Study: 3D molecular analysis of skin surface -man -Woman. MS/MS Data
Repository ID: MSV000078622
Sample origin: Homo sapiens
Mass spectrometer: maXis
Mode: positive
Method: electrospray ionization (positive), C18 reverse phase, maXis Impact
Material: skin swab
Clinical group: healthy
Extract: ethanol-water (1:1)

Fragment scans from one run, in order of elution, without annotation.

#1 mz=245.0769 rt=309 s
107.9636 <14>
115.9590 <16>
116.9858 <19>
129.0804 <20>
134.1171 <17>
135.0563 <19>
143.9371 <16>
187.0835 <18>
197.8542 <15>
200.0215 <15>
205.1313 <19>
206.1280 <16>
209.1164 <17>
226.0386 <16>
226.1733 <14>
227.1801 <20>
240.7818 <16>
245.0766 <100>

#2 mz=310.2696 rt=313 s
147.0871 <18>
223.9100 <15>
226.8772 <15>
245.0876 <17>
259.9066 <14>
290.3607 <15>
307.0916 <6>
308.1459 <9>
310.2689 <100>

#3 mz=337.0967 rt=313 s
159.9450 <60>
198.9869 <83>
220.1790 <56>
222.0643 <87>
233.1285 <48>
255.9492 <63>
264.9105 <67>
293.2064 <100>
302.9758 <92>
306.1611 <31>
314.3929 <31>
319.2962 <38>
335.2161 <90>

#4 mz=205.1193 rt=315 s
107.8871 <76>
170.0061 <100>
178.1171 <29>

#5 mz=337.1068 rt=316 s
86.8834 <11>
109.0770 <12>
120.9409 <12>
121.9565 <8>
168.8143 <12>
218.8017 <8>
244.8725 <12>
250.0889 <4>
296.2815 <8>
299.0080 <3>
313.2150 <8>
315.8023 <7>
321.2051 <8>
321.9439 <8>
335.1875 <8>
335.2349 <8>
335.2968 <7>
337.1034 <100>

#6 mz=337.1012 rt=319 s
131.0144 <7>
165.9639 <8>
202.8947 <11>
214.9214 <12>
243.0977 <12>
274.0656 <12>
296.8716 <11>
314.0227 <8>
317.2015 <14>
319.2858 <12>
331.2315 <9>
334.2923 <5>
335.1335 <13>
335.1620 <10>
335.2136 <4>
337.1055 <100>

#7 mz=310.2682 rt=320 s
122.9678 <28>
227.9070 <34>
237.9368 <5>
241.1158 <36>
247.9317 <30>
291.1859 <32>
297.1187 <24>
310.2712 <100>

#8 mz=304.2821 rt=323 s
135.0568 <5>
159.0877 <4>
171.0249 <5>
176.8998 <5>
190.0296 <4>
235.1629 <4>
250.9364 <4>
255.8250 <4>
256.2654 <12>
257.2755 <6>
265.0691 <7>
279.3061 <6>
283.0374 <7>
285.2854 <4>
286.2611 <5>
286.2948 <5>
302.2689 <4>
304.2832 <100>

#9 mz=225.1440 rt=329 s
115.0372 <19>
123.0803 <17>
132.9742 <20>
139.0719 <18>
146.0800 <7>
157.0286 <28>
177.0511 <6>
179.9576 <14>
185.0258 <16>
194.1291 <6>
203.1103 <21>
211.1710 <18>
223.0653 <22>
225.1457 <100>

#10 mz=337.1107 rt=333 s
154.1016 <82>
166.9937 <82>
193.0626 <98>
240.9733 <82>
246.0327 <100>
297.1767 <61>
335.2170 <61>

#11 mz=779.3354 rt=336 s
191.1947 <15>
303.1143 <13>
304.1200 <16>
316.0678 <13>
372.8446 <15>
389.9584 <12>
390.0803 <8>
431.2777 <14>
437.1900 <100>
438.1861 <11>
438.3207 <9>
440.2104 <14>
512.9825 <11>
543.9650 <11>
669.1605 <11>
732.9368 <9>
737.0701 <10>
764.7432 <10>

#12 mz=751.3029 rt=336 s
284.3415 <11>
293.0699 <12>
335.2205 <12>
337.1181 <13>
345.8681 <16>
385.8423 <11>
429.8777 <16>
433.9106 <10>
436.6638 <14>
437.1913 <100>
438.1997 <14>
439.2011 <27>
441.0000 <10>
491.8636 <12>
558.8130 <12>
708.2640 <15>
712.6992 <13>
740.4296 <12>

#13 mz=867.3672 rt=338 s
376.7559 <12>
379.4263 <9>
401.7792 <10>
413.8937 <8>
438.2126 <6>
447.0817 <11>
453.1700 <100>
454.1707 <33>
455.1806 <15>
456.1758 <9>
457.1668 <9>
504.8871 <6>
615.0258 <6>
631.0626 <7>
664.9814 <7>
734.9268 <6>
759.0903 <7>
821.0834 <8>

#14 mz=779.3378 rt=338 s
158.7992 <12>
159.2007 <15>
256.0703 <14>
268.1860 <18>
324.8004 <13>
365.1219 <30>
396.9267 <18>
437.1871 <100>
438.1947 <48>
438.2417 <14>
440.1855 <21>
466.0271 <12>
489.7561 <11>
592.1710 <17>
594.7117 <16>
648.1010 <12>
683.1136 <13>
739.8073 <14>

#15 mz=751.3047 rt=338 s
159.9676 <40>
288.7621 <28>
288.9244 <33>
303.1283 <25>
335.2352 <26>
432.8376 <25>
437.1958 <100>
437.2506 <29>
437.2839 <22>
438.2006 <77>
438.4417 <35>
439.2006 <22>
439.2339 <29>
453.1582 <25>
454.1630 <29>
466.3537 <31>
496.0840 <33>
702.7239 <29>

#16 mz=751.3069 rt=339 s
146.0677 <41>
273.1402 <24>
337.0999 <28>
337.6519 <21>
338.2886 <30>
359.2053 <35>
437.1882 <100>
438.2041 <33>
489.0866 <24>
502.8362 <24>
544.9449 <43>
547.4615 <21>
579.8269 <46>
656.8199 <30>
661.7823 <47>
673.0483 <22>
674.7637 <39>
722.9271 <29>

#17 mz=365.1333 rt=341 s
122.1612 <10>
170.0218 <10>
179.0721 <9>
196.9735 <6>
211.0682 <9>
226.9554 <8>
230.8822 <12>
235.1327 <8>
243.0977 <10>
251.1228 <12>
256.9535 <8>
271.0491 <8>
280.1487 <11>
332.9072 <6>
347.2024 <8>
362.9386 <9>
363.2231 <8>
365.1356 <100>

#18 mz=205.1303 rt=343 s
143.9916 <9>
146.0842 <17>
168.9976 <26>
185.0954 <14>
205.1297 <100>

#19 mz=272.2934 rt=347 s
112.8994 <9>
200.7904 <5>
231.1395 <11>
234.0895 <11>
235.2054 <11>
253.3191 <7>
270.3106 <17>
272.2923 <100>

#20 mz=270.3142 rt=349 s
83.9330 <4>
97.0179 <6>
132.0664 <6>
138.0360 <7>
156.1640 <10>
158.1913 <10>
176.2173 <9>
220.8732 <7>
270.3126 <100>

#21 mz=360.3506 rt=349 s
180.9142 <100>
284.0225 <94>
314.2195 <59>
316.1135 <12>
319.2068 <22>
319.2424 <29>
321.4011 <53>

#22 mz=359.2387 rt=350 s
105.0366 <21>
119.9972 <13>
135.0591 <13>
158.9646 <15>
220.9236 <12>
267.0949 <11>
276.8764 <13>
289.9332 <13>
293.7926 <18>
321.1016 <16>
331.0933 <14>
346.4197 <8>
357.1559 <9>
359.2404 <100>

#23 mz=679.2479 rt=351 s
97.0885 <27>
196.8111 <17>
263.2380 <15>
337.1023 <43>
337.1581 <20>
338.1053 <18>
346.2604 <17>
363.1769 <14>
365.1349 <100>
366.1309 <15>
367.1477 <17>
394.8788 <14>
408.8352 <17>
567.1812 <17>
569.1691 <18>
611.1221 <14>
633.9553 <14>
660.0422 <18>

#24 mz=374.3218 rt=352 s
144.0158 <27>
255.2258 <71>
264.1947 <8>
297.9316 <15>
308.0792 <23>
314.9469 <24>
333.0010 <18>
348.8467 <20>
374.3260 <100>

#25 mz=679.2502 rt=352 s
247.8904 <25>
251.9209 <33>
301.8644 <37>
322.8409 <34>
337.1061 <77>
338.3066 <36>
350.8906 <26>
354.8763 <24>
356.9565 <33>
362.1875 <22>
365.1411 <100>
366.1453 <43>
368.1552 <35>
449.8969 <37>
544.1875 <24>
563.8537 <28>
587.0812 <28>
632.0223 <28>

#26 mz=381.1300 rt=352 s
111.0166 <25>
158.9621 <16>
263.1411 <22>
266.1783 <15>
271.0421 <7>
281.1018 <14>
339.1748 <15>
339.8716 <19>
347.2537 <17>
363.1313 <22>
365.3307 <12>
379.2779 <29>
381.1281 <100>

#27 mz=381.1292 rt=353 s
101.9468 <34>
249.1895 <33>
334.8961 <16>
379.2555 <29>
381.1305 <100>

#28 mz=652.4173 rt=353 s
177.1302 <30>
184.0872 <30>
300.8073 <42>
303.3464 <26>
323.2273 <23>
337.1041 <100>
338.1128 <27>
338.3068 <33>
369.0341 <24>
382.9545 <24>
460.8593 <32>
473.2862 <20>
521.7561 <25>
540.8729 <24>
541.1229 <37>
585.5151 <26>

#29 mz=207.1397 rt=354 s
102.0574 <18>
164.0768 <10>
191.0681 <18>
205.1352 <100>

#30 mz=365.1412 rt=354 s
102.0496 <16>
104.1088 <17>
131.9571 <2>
138.0458 <9>
228.0423 <12>
235.1329 <15>
235.7559 <10>
272.1975 <7>
297.1771 <8>
317.3224 <2>
323.1923 <10>
331.0978 <15>
336.0197 <12>
365.1362 <100>
